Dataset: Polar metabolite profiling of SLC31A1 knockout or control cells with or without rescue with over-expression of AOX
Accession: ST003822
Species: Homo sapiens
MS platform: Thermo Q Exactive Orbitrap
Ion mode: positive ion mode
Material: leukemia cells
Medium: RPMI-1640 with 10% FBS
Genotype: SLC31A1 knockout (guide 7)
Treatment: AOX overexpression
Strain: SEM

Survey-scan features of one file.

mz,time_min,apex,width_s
627.531,1.49,8.8e5,9
902.570,1.49,6.9e5,10
838.551,1.49,6.6e5,9
904.586,1.51,2.8e6,10
790.555,1.51,2.1e6,10
902.389,1.51,1.0e6,7
836.535,1.51,6.2e5,9
788.539,1.51,5.2e5,9
840.566,1.51,5.0e5,10
887.558,1.51,4.6e5,9
885.361,1.51,4.6e5,7
812.540,1.51,4.3e5,9
762.521,1.51,4.0e5,9
391.283,1.54,3.5e6,12
750.534,1.54,1.2e6,12
680.474,1.54,5.9e5,13
654.329,1.54,5.7e5,10
84.507,1.54,5.6e5,21
538.520,1.54,5.0e5,7
663.452,1.54,4.5e5,12
674.281,1.54,4.4e5,10
748.517,1.54,4.4e5,10
768.546,1.56,3.7e6,16
752.550,1.56,1.9e6,34
724.523,1.56,1.9e6,13
766.530,1.56,1.9e6,12
474.008,1.56,9.8e5,10
149.023,1.56,9.7e5,16
794.562,1.56,7.8e5,15
442.036,1.56,5.9e5,9
740.519,1.56,4.7e5,12
780.583,1.56,4.5e5,34
854.562,1.56,4.2e5,12
832.581,1.58,3.2e6,12
792.584,1.58,1.0e6,12
399.249,1.58,8.5e5,13
858.592,1.58,7.5e5,12
856.577,1.58,6.8e5,12
312.326,1.58,4.9e5,9
700.567,1.58,4.6e5,12
804.548,1.58,4.0e5,10
818.601,1.58,3.9e5,12
754.530,1.58,3.9e5,13
760.577,1.61,3.5e7,19
786.594,1.61,2.5e7,15
393.285,1.61,1.7e7,10
732.550,1.61,1.6e7,13
810.595,1.61,1.3e7,13
758.562,1.61,1.2e7,12
808.580,1.61,1.1e7,12
149.060,1.61,1.1e7,6
376.258,1.61,8.8e6,10
782.563,1.61,8.6e6,13
784.578,1.61,6.0e6,13
434.311,1.61,4.9e6,9
834.597,1.61,4.2e6,12
163.075,1.61,3.3e6,12
836.606,1.61,3.3e6,13
794.599,1.61,3.0e6,13
768.582,1.61,2.9e6,12
806.564,1.61,2.8e6,12
746.566,1.61,2.7e6,22
796.615,1.61,2.6e6,21
718.570,1.61,2.2e6,15
772.577,1.61,2.1e6,12
730.534,1.61,2.0e6,12
744.550,1.61,1.8e6,15
84.508,1.61,1.6e6,18
766.567,1.61,1.6e6,13
744.587,1.61,1.4e6,19
352.159,1.61,1.3e6,9
87.399,1.61,1.2e6,16
756.546,1.61,1.1e6,13
343.153,1.61,1.1e6,12
704.519,1.61,1.0e6,12
780.546,1.61,9.1e5,13
360.180,1.61,8.9e5,10
718.533,1.61,8.3e5,19
796.578,1.61,7.8e5,13
81.394,1.61,7.7e5,13
716.554,1.61,7.4e5,12
84.620,1.61,7.1e5,19
860.608,1.61,6.8e5,12
820.616,1.61,6.1e5,13
90.066,1.61,5.8e5,10
87.511,1.61,5.7e5,18
84.285,1.61,5.7e5,12
830.565,1.61,5.3e5,12
800.610,1.61,5.1e5,24
89.842,1.61,5.0e5,12
720.548,1.61,4.5e5,13
798.592,1.61,4.4e5,15
822.632,1.61,4.4e5,21
86.951,1.61,4.0e5,12
275.113,1.61,3.8e5,7
315.122,1.63,4.2e6,10
332.149,1.63,4.1e6,10
706.533,1.63,2.9e6,15
746.602,1.63,2.2e6,31
311.185,1.63,1.5e6,12
